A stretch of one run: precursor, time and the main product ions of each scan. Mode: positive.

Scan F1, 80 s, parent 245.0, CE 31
113.1; 100%

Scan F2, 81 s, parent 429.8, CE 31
137.1; 9%
140.2; 8%
162.1; 64%
169.1; 21%
186.1; 100%
213.4; 7%
221.3; 6%
223.3; 13%
231.1; 4%
245.3; 5%
274.4; 6%
294.1; 38%
301.3; 6%
329.3; 4%
341.1; 54%
342.2; 4%
345.4; 12%
347.5; 5%
353.1; 5%
358.9; 8%
360.2; 5%
368.3; 8%
373.4; 5%
401.1; 13%
411.4; 15%
412.3; 20%
413.2; 23%
418.0; 9%

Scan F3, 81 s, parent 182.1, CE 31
136.2; 24%
165.0; 100%
166.1; 5%

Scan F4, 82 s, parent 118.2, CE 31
72.1; 39%
100.1; 100%

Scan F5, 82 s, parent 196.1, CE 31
164.0; 6%
178.0; 100%
179.1; 6%
196.1; 27%

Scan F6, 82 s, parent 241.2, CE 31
84.1; 23%
128.1; 33%
144.2; 17%
168.1; 5%
196.1; 100%
197.1; 10%
213.2; 4%
241.2; 5%

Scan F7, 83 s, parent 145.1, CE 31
85.1; 100%
86.2; 6%
103.1; 4%
127.1; 41%

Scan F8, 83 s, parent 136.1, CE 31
89.1; 5%
107.1; 8%
119.0; 100%

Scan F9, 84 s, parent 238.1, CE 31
178.1; 5%
192.1; 8%
194.1; 26%
220.1; 100%
221.1; 10%

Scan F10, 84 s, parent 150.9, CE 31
89.0; 13%
93.1; 10%
95.2; 4%
104.1; 12%
105.2; 5%
107.1; 100%
109.1; 35%
122.1; 12%
123.1; 50%
132.0; 32%
133.1; 68%
134.2; 7%

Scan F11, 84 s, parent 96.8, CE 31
55.1; 46%
67.4; 10%
69.2; 100%
79.0; 54%

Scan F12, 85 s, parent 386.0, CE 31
134.1; 7%
250.1; 100%

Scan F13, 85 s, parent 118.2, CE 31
72.3; 100%

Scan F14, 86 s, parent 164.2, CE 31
89.1; 16%
107.1; 61%
108.2; 7%
117.3; 5%
118.0; 23%
119.0; 5%
132.0; 100%
133.2; 6%
134.0; 56%
135.1; 6%
136.0; 5%
137.1; 18%
145.0; 12%
146.1; 14%
147.1; 9%
150.0; 6%
164.2; 9%

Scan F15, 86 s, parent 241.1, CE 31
84.1; 21%
128.1; 30%
144.2; 16%
196.1; 100%
197.1; 11%
213.2; 7%
222.1; 6%
223.1; 6%
241.2; 6%

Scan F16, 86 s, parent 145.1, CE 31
85.2; 100%
127.0; 27%

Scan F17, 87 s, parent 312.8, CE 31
101.2; 4%
127.1; 57%
128.2; 4%
145.2; 27%
173.0; 80%
174.1; 5%
205.0; 5%
220.2; 12%
267.1; 7%
279.3; 9%
281.7; 6%
285.7; 5%
287.7; 29%
291.3; 19%
293.8; 56%
295.0; 30%
297.1; 10%
300.8; 100%
306.7; 8%

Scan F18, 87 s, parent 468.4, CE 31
213.1; 8%
249.2; 4%
317.8; 16%
318.5; 5%
364.7; 7%
373.4; 69%
374.3; 6%
382.4; 76%
394.4; 5%
408.3; 16%
416.9; 55%
422.0; 18%
428.9; 14%
430.9; 100%
431.9; 7%
439.1; 11%
440.1; 9%
450.6; 8%
459.5; 49%
460.3; 8%

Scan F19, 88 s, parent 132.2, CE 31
86.1; 100%

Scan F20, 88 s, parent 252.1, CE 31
130.1; 8%
136.1; 36%
162.1; 35%
188.2; 7%
192.1; 14%
206.1; 54%
207.1; 6%
220.6; 17%
229.2; 100%
234.0; 100%
235.0; 13%
243.6; 22%

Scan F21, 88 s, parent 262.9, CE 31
131.1; 4%
132.1; 100%
173.1; 17%
176.8; 5%
187.0; 15%
203.1; 17%
217.1; 5%
230.9; 39%
234.2; 6%
235.1; 4%
244.1; 7%
245.0; 14%
254.6; 4%

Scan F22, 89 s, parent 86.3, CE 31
69.2; 100%

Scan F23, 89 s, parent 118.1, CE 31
72.1; 100%

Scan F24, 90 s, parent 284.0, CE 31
152.1; 100%

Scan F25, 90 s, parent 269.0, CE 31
137.2; 100%

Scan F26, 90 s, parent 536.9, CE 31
269.0; 100%

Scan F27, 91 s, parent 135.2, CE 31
89.1; 100%

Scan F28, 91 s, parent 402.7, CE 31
215.2; 26%
243.2; 23%
259.2; 34%
269.2; 43%
272.4; 23%
277.2; 26%
301.2; 55%
303.4; 47%
315.1; 49%
316.2; 100%
318.3; 28%
329.4; 53%
330.2; 40%
341.3; 51%
342.3; 20%
343.1; 23%
356.2; 18%
357.2; 86%
358.1; 43%
359.4; 49%
360.6; 21%
367.2; 54%
374.4; 49%
375.3; 22%
383.3; 27%
384.4; 24%
385.4; 84%
386.3; 86%

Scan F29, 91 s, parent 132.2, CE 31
86.1; 100%

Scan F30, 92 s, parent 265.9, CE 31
131.1; 14%
132.2; 16%
135.2; 10%
176.0; 16%
177.1; 4%
180.2; 23%
181.3; 4%
190.1; 19%
191.1; 100%
192.2; 13%
207.1; 4%
219.2; 16%
220.2; 15%
233.9; 47%
237.2; 11%
238.3; 5%
247.2; 28%
248.1; 17%
249.1; 7%
251.0; 43%

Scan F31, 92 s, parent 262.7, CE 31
85.2; 12%
119.1; 23%
120.0; 20%
131.2; 26%
132.1; 18%
161.1; 13%
173.0; 61%
187.0; 26%
189.0; 15%
191.1; 25%
192.1; 13%
203.4; 18%
204.2; 62%
205.2; 14%
206.2; 25%
215.9; 82%
216.9; 17%
218.0; 20%
219.0; 42%
221.2; 20%
226.2; 12%
231.0; 100%
233.6; 17%
236.2; 24%
244.1; 73%
245.2; 61%
246.1; 11%
253.2; 14%

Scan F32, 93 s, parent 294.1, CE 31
276.1; 100%

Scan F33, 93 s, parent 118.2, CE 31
72.2; 100%

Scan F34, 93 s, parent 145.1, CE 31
85.1; 100%
86.2; 6%
103.1; 5%
127.1; 48%

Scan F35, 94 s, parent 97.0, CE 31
55.2; 17%
68.2; 6%
69.2; 100%
79.1; 27%

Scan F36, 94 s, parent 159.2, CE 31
99.2; 100%
100.1; 66%
117.1; 11%
141.0; 21%

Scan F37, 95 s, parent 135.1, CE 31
89.3; 100%

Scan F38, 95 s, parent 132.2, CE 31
86.2; 100%

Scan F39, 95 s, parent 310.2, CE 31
98.2; 4%
116.2; 10%
126.0; 16%
195.0; 30%
213.2; 100%
214.1; 5%

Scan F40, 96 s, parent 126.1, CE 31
109.1; 100%

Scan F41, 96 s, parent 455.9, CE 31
276.2; 6%
311.2; 12%
321.7; 6%
348.3; 5%
386.5; 9%
392.5; 79%
394.5; 4%
398.4; 47%
399.1; 5%
406.8; 6%
412.7; 18%
416.9; 6%
420.1; 7%
429.5; 13%
430.9; 12%
436.7; 6%
438.1; 100%
440.4; 9%
442.6; 6%
443.8; 9%
445.0; 5%
448.8; 32%
449.6; 4%

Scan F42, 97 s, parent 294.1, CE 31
276.1; 100%

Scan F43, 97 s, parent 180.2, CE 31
110.2; 23%
132.3; 5%
133.3; 52%
134.1; 50%
135.1; 44%
136.6; 9%
137.2; 90%
138.2; 33%
144.3; 4%
145.1; 6%
152.2; 17%
161.1; 9%
162.2; 59%
163.2; 100%
164.1; 8%
165.2; 6%
180.1; 56%

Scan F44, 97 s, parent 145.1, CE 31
85.1; 100%
86.1; 7%
103.2; 4%
127.0; 45%

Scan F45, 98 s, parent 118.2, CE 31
72.2; 100%

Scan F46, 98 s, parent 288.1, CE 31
270.1; 100%

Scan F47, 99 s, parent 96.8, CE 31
55.2; 73%
67.0; 16%
69.1; 80%
78.2; 9%
79.1; 100%
97.2; 45%

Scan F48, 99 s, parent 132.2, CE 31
86.1; 100%

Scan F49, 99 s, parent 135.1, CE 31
89.1; 100%

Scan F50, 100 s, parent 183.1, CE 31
126.0; 6%
155.0; 100%
156.1; 8%

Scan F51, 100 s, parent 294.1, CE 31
210.2; 9%
275.2; 6%
276.2; 100%

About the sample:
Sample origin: Rattus norvegicus
Mass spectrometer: Thermo Q Exactive Orbitrap
Sample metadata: method: positive mode, reversed phase C18-PFP; material: brain tissue; chromatography: Reversed phase; ACE Excel 2 C18-PFP (100 x 2.1mm, 2um)
Data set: Cocaine administration and withdrawal
